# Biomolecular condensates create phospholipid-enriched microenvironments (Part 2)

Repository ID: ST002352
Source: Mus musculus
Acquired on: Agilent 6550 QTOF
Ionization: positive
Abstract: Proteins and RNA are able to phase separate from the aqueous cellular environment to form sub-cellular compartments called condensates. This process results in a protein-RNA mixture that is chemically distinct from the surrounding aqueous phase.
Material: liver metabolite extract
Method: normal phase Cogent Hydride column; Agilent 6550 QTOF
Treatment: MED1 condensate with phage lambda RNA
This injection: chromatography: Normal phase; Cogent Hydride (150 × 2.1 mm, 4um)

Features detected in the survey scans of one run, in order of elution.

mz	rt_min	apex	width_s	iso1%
183.1	1.21	2.7e4	41	-
273.2	1.21	2.6e4	41	-
353.3	1.21	2.5e4	34	-
211.2	1.21	2.4e4	41	-
259.2	1.21	2.3e4	41	-
329.2	1.21	2.2e4	42	-
482.4	1.21	2.0e4	19	-
425.4	1.21	1.9e4	41	-
265.2	1.21	1.9e4	18	-
367.4	1.21	1.9e4	9	-
213.1	1.21	1.8e4	42	-
311.2	1.21	1.8e4	41	-
439.4	1.21	1.8e4	41	-
139.1	1.21	1.6e4	41	-
309.2	1.21	1.5e4	40	-
453.4	1.21	1.4e4	41	-
323.3	1.21	1.4e4	38	-
183.1	1.21	1.4e4	42	-
258.2	1.21	1.3e4	40	-
139.1	1.21	1.3e4	31	-
440.4	1.21	1.2e4	26	-
320.2	1.21	1.2e4	40	-
361.3	1.21	1.0e4	16	-
437.4	1.21	1.0e4	42	-
214.1	1.21	1.0e4	41	-
173.1	1.21	9.8e3	19	-
135.1	1.21	9.3e3	7	-
127.1	1.21	8.5e3	17	-
363.3	1.21	8.5e3	20	-
208.1	1.21	8.2e3	34	-
249.2	1.21	8.1e3	11	-
261.2	1.21	7.7e3	5	-
287.2	1.23	3.2e4	41	26
223.2	1.23	3.2e4	41	-
259.2	1.23	3.1e4	41	-
386.3	1.23	3.1e4	17	-
272.2	1.23	3.1e4	37	-
211.1	1.23	3.1e4	41	-
239.2	1.23	3.0e4	40	27
370.3	1.23	3.0e4	42	-
258.2	1.23	3.0e4	41	-
339.3	1.23	2.8e4	33	37
230.2	1.23	2.7e4	36	-
383.3	1.23	2.7e4	42	-
274.2	1.23	2.7e4	41	-
215.1	1.23	2.6e4	41	-
397.4	1.23	2.6e4	41	-
97.1	1.23	2.5e4	41	-
367.3	1.23	2.4e4	9	-
399.3	1.23	2.4e4	15	-
227.1	1.23	2.3e4	41	-
398.4	1.23	2.2e4	42	-
109.1	1.23	2.2e4	42	-
281.2	1.23	2.1e4	13	-
202.1	1.23	2.1e4	41	-
197.2	1.23	2.0e4	41	-
179.1	1.23	1.9e4	41	-
241.1	1.23	1.9e4	41	-
337.3	1.23	1.6e4	43	-
121.1	1.23	1.6e4	41	-
242.2	1.23	1.5e4	41	-
362.3	1.23	1.5e4	17	-
335.2	1.23	1.5e4	27	-
383.0	1.23	1.4e4	12	-
816.4	1.23	1.4e4	5	-
111.1	1.23	1.4e4	41	-
348.2	1.23	1.3e4	8	-
237.1	1.23	1.3e4	42	-
456.4	1.23	1.3e4	42	-
151.1	1.23	1.2e4	7	-
441.4	1.23	1.2e4	17	-
409.4	1.23	1.2e4	40	-
334.2	1.23	1.2e4	6	-
290.2	1.23	1.2e4	41	-
495.5	1.23	1.1e4	22	-
481.5	1.23	1.1e4	4	-
142.1	1.23	1.1e4	40	-
179.1	1.23	1.0e4	18	-
437.4	1.23	9.8e3	43	-
470.4	1.23	9.6e3	36	-
509.5	1.23	9.5e3	32	-
306.2	1.23	9.4e3	32	-
188.1	1.23	9.3e3	36	-
333.2	1.23	8.9e3	22	-
153.1	1.23	8.8e3	14	-
451.4	1.23	8.8e3	13	-
186.1	1.23	8.8e3	14	-
454.4	1.23	7.4e3	10	-
500.3	1.24	2.9e4	7	31
482.3	1.24	2.9e4	8	-
517.3	1.24	1.2e4	7	-
1092.3	1.26	1.5e4	5	-
739.4	1.26	1.4e4	5	-
794.6	1.28	2.7e4	6	-
686.6	1.28	2.5e4	9	-
714.6	1.28	2.5e4	9	-
854.4	1.28	2.1e4	5	-
195.1	1.28	1.8e4	43	-
700.6	1.28	1.6e4	8	-
850.3	1.28	1.3e4	4	84
776.2	1.29	1.4e4	6	-
777.2	1.29	1.2e4	4	-
31.5	1.31	3.1e4	5	-
31.6	1.31	3.0e4	5	-
1342.9	1.31	3.0e4	5	97
31.6	1.31	2.3e4	4	-
31.4	1.31	2.0e4	4	-
31.7	1.31	1.4e4	4	-
607.4	1.31	1.2e4	5	-
704.2	1.31	1.2e4	5	-
1201.4	1.31	1.1e4	7	-
628.2	1.33	3.0e4	5	53
702.2	1.33	2.2e4	6	63
586.4	1.33	1.9e4	7	-
102.0	1.33	1.1e4	16	-
708.5	1.34	2.9e4	8	58
554.2	1.34	2.4e4	5	54
930.4	1.34	2.3e4	8	52
1152.4	1.34	1.9e4	8	63
569.4	1.34	1.7e4	5	-
583.4	1.34	1.6e4	5	-
526.5	1.34	1.6e4	5	-
419.3	1.34	1.6e4	6	-
570.5	1.34	1.4e4	4	-
630.2	1.34	1.4e4	4	-
363.3	1.34	1.4e4	5	-
604.5	1.34	1.3e4	4	-
583.4	1.34	1.2e4	4	-
884.4	1.34	1.0e4	7	-
695.4	1.34	9.6e3	4	-
569.4	1.34	9.1e3	4	-
171.1	1.36	2.8e4	5	-
327.3	1.36	2.7e4	4	-
372.3	1.36	2.6e4	5	35
381.3	1.36	2.4e4	4	38
458.4	1.36	2.3e4	5	-
386.3	1.36	2.2e4	5	-
367.3	1.36	2.2e4	4	-
427.3	1.36	2.2e4	5	44
423.4	1.36	1.7e4	4	-
297.1	1.36	1.5e4	5	-
223.1	1.36	1.5e4	5	-
445.1	1.36	1.3e4	4	-
428.4	1.36	1.3e4	4	-
442.4	1.36	1.2e4	4	-
457.3	1.36	1.2e4	4	-
465.4	1.36	9.4e3	5	-
401.3	1.36	9.1e3	4	-
391.3	1.36	8.1e3	4	-
363.3	1.36	7.4e3	4	-
349.3	1.36	7.4e3	5	-
279.2	1.38	3.2e4	5	-
91.1	1.38	3.1e4	4	-
314.3	1.38	2.7e4	5	-
59.1	1.38	2.0e4	4	-
263.2	1.38	2.0e4	4	-
309.2	1.38	1.8e4	4	-
309.3	1.38	1.6e4	4	-
351.2	1.38	1.6e4	4	-
323.3	1.38	1.3e4	4	-
384.3	1.38	1.3e4	5	-
472.3	1.38	1.2e4	5	-
325.2	1.39	3.3e4	8	-
467.3	1.39	3.2e4	3	-
171.1	1.39	3.1e4	3	-
582.5	1.39	2.2e4	5	-
153.1	1.39	1.9e4	4	-
398.3	1.44	1.9e4	11	-
407.3	1.44	1.7e4	9	-
673.7	1.48	2.8e4	5	-
191.1	1.48	2.8e4	7	-
253.1	1.48	2.3e4	10	-
254.2	1.48	2.1e4	5	-
193.1	1.48	1.9e4	15	-
1000.8	1.48	1.8e4	5	-
267.2	1.49	3.3e4	13	-
195.1	1.49	2.1e4	6	-
501.3	1.49	2.1e4	7	-
374.3	1.49	1.7e4	8	-
346.2	1.49	1.7e4	8	-
277.2	1.49	1.4e4	11	-
263.2	1.51	3.2e4	7	-
386.3	1.51	2.0e4	7	-
473.3	1.51	2.0e4	23	-
109.1	1.51	1.9e4	9	-
721.5	1.51	1.9e4	14	58
370.3	1.51	1.8e4	10	-
792.6	1.51	1.3e4	10	-
888.4	1.51	1.2e4	10	-
253.2	1.52	2.6e4	8	-
121.1	1.52	2.4e4	5	-
326.3	1.52	2.3e4	6	-
519.3	1.52	1.8e4	4	-
364.3	1.52	1.8e4	7	-
260.2	1.52	1.4e4	11	-
93.1	1.52	1.0e4	8	-
327.3	1.54	3.2e4	7	-
319.3	1.54	2.7e4	4	-
357.3	1.54	2.7e4	9	-
412.4	1.54	2.4e4	5	-
301.2	1.54	2.2e4	12	-
274.2	1.54	2.1e4	9	-
324.3	1.54	2.1e4	4	-
431.4	1.54	2.0e4	5	-
302.2	1.54	1.9e4	10	-
301.2	1.54	1.6e4	9	-
356.3	1.54	1.3e4	7	-
207.1	1.54	1.3e4	12	-
302.2	1.54	1.2e4	13	-
272.2	1.54	9.4e3	8	-
272.2	1.56	3.3e4	11	-
298.3	1.56	3.3e4	7	-
225.1	1.56	3.0e4	7	-
253.2	1.56	2.9e4	11	-
356.3	1.56	2.7e4	11	-
400.3	1.56	2.5e4	10	-
369.3	1.56	2.4e4	11	-
238.2	1.56	2.4e4	5	-
135.1	1.56	2.3e4	7	-
225.2	1.56	2.3e4	20	-
383.4	1.56	2.1e4	9	-
197.1	1.56	2.0e4	13	-
322.3	1.56	2.0e4	5	-
215.1	1.56	1.9e4	12	-
392.3	1.56	1.9e4	5	-
251.2	1.56	1.9e4	5	-
384.3	1.56	1.8e4	11	-
287.2	1.56	1.8e4	17	-
411.4	1.56	1.7e4	11	-
230.2	1.56	1.6e4	11	-
216.2	1.56	1.6e4	6	-
398.4	1.56	1.6e4	10	-
416.3	1.56	1.5e4	12	-
139.1	1.56	1.5e4	12	-
405.4	1.56	1.5e4	5	-
418.1	1.56	1.5e4	11	-
185.1	1.56	1.5e4	10	-
123.1	1.56	1.4e4	12	-
277.2	1.56	1.4e4	10	-
221.1	1.56	1.4e4	5	-
320.2	1.56	1.4e4	10	-
197.2	1.56	1.3e4	12	-
417.3	1.56	1.3e4	8	-
354.2	1.56	1.3e4	12	-
99.0	1.56	1.2e4	12	-
107.1	1.56	1.2e4	8	-
125.1	1.56	1.2e4	11	-
411.3	1.56	1.2e4	11	-
270.2	1.56	1.1e4	11	-
101.1	1.56	1.1e4	11	-
149.1	1.56	1.1e4	7	-
171.1	1.56	1.1e4	5	-
303.2	1.56	1.1e4	6	-
91.1	1.56	1.1e4	8	-
426.4	1.56	1.0e4	10	-
202.1	1.56	1.0e4	10	-
185.2	1.56	9.8e3	11	-
362.2	1.56	9.8e3	4	-
331.2	1.56	9.7e3	7	-
442.4	1.56	9.1e3	8	-
97.1	1.57	3.3e4	17	-
342.3	1.57	3.0e4	11	-
211.1	1.57	3.0e4	18	-
315.3	1.57	2.9e4	9	-
95.1	1.57	2.9e4	66	-
223.2	1.57	2.7e4	11	-
243.2	1.57	2.7e4	7	-
328.3	1.57	2.7e4	12	-
167.1	1.57	2.6e4	58	-
343.3	1.57	2.4e4	10	-
131.1	1.57	2.3e4	13	-
325.3	1.57	2.2e4	13	-
179.1	1.57	2.1e4	10	-
328.3	1.57	2.1e4	5	-
316.3	1.57	2.1e4	10	-
260.2	1.57	2.1e4	9	-
832.3	1.57	2.1e4	12	-
137.1	1.57	2.0e4	13	-
237.2	1.57	2.0e4	11	-
153.1	1.57	1.9e4	13	-
397.4	1.57	1.9e4	11	-
199.1	1.57	1.8e4	12	-
384.3	1.57	1.8e4	12	-
367.3	1.57	1.8e4	12	-
383.3	1.57	1.8e4	12	-
318.2	1.57	1.7e4	12	-
267.2	1.57	1.7e4	13	-
274.2	1.57	1.7e4	12	-
259.2	1.57	1.7e4	12	-
403.2	1.57	1.7e4	8	-
151.1	1.57	1.7e4	11	-
286.3	1.57	1.6e4	7	-
111.1	1.57	1.6e4	12	-
111.0	1.57	1.6e4	12	-
270.2	1.57	1.6e4	10	-
414.4	1.57	1.6e4	12	-
265.2	1.57	1.6e4	9	-
399.3	1.57	1.5e4	10	-
278.2	1.57	1.5e4	5	-
115.1	1.57	1.5e4	12	-
151.1	1.57	1.5e4	11	-
288.2	1.57	1.5e4	12	-
249.2	1.57	1.5e4	13	-
413.4	1.57	1.5e4	7	-
119.1	1.57	1.5e4	11	-
237.2	1.57	1.4e4	14	-
309.3	1.57	1.4e4	12	-
139.1	1.57	1.4e4	12	-
232.2	1.57	1.4e4	9	-
428.4	1.57	1.4e4	11	-
397.3	1.57	1.4e4	13	-
430.4	1.57	1.2e4	11	-
392.3	1.57	1.2e4	7	-
202.2	1.57	1.1e4	9	-
323.3	1.57	1.1e4	10	-
309.2	1.57	1.1e4	11	-
347.3	1.57	1.1e4	8	-
292.2	1.57	1.1e4	9	-
183.1	1.57	1.1e4	10	-
233.1	1.57	1.0e4	10	-
169.1	1.57	9.8e3	7	-
362.3	1.57	9.2e3	4	-
177.1	1.57	8.7e3	7	-
314.3	1.59	2.9e4	10	-
279.2	1.59	2.9e4	7	-
276.2	1.59	2.8e4	7	-
300.3	1.59	2.8e4	10	-
369.3	1.59	2.7e4	9	-
267.2	1.59	2.5e4	22	-
300.3	1.59	2.4e4	5	-
169.1	1.59	2.3e4	13	-
280.2	1.59	2.3e4	8	-
242.2	1.59	2.2e4	13	-
383.4	1.59	2.2e4	12	-
351.2	1.59	2.1e4	18	-
121.1	1.59	2.1e4	12	-
235.2	1.59	2.0e4	9	-
318.2	1.59	1.9e4	12	-
155.1	1.59	1.7e4	13	-
141.1	1.59	1.6e4	12	-
171.1	1.59	1.6e4	11	-
329.2	1.59	1.5e4	12	-
309.2	1.59	1.5e4	13	-
335.2	1.59	1.5e4	14	-
165.1	1.59	1.5e4	12	-
348.2	1.59	1.5e4	10	-
425.4	1.59	1.4e4	8	-
273.2	1.59	1.4e4	11	-
427.4	1.59	1.4e4	9	-
323.3	1.59	1.4e4	10	-
273.2	1.59	1.3e4	10	-
315.2	1.59	1.2e4	11	-
288.2	1.59	1.2e4	11	-
122.1	1.59	1.1e4	11	-
363.3	1.61	3.1e4	5	-
258.2	1.61	2.3e4	12	-
199.2	1.61	1.6e4	11	-
384.0	1.62	3.3e4	23	-
193.2	1.62	3.0e4	7	-
480.4	1.62	3.0e4	4	-
243.1	1.62	2.6e4	12	-
419.1	1.62	2.3e4	12	-
175.1	1.62	1.7e4	6	-
531.3	1.64	3.0e4	5	-
419.2	1.64	2.9e4	6	-
263.2	1.64	2.0e4	6	-
254.2	1.64	1.8e4	9	-
427.4	1.64	1.3e4	4	-
304.2	1.64	1.2e4	12	-
861.2	1.64	1.0e4	6	-
510.4	1.66	3.2e4	6	-
276.2	1.66	3.0e4	5	-
514.3	1.66	2.6e4	5	-
344.3	1.66	2.6e4	4	-
399.3	1.66	1.6e4	6	-
265.0	1.66	1.5e4	14	-
437.4	1.66	1.4e4	4	-
240.2	1.66	1.4e4	7	-
413.4	1.66	1.4e4	5	-
179.1	1.66	1.4e4	12	-
200.1	1.66	1.3e4	10	-
669.3	1.66	1.3e4	6	-
388.3	1.66	1.2e4	5	-
264.2	1.66	1.1e4	5	-
46.1	1.66	1.0e4	4	-
239.1	1.67	3.2e4	3	-
637.3	1.67	2.7e4	15	-
331.3	1.67	2.7e4	7	-
314.2	1.67	1.4e4	14	-
265.3	1.67	1.4e4	4	-
407.3	1.67	1.2e4	5	-
217.1	1.67	1.2e4	8	-
348.3	1.67	1.2e4	5	-
234.1	1.67	1.2e4	7	-
641.3	1.67	1.1e4	5	-
396.4	1.69	1.6e4	6	-
861.3	1.72	2.5e4	3	-
200.1	1.82	3.2e4	56	-
251.2	1.82	2.2e4	8	-
100.1	1.86	2.3e4	9	-
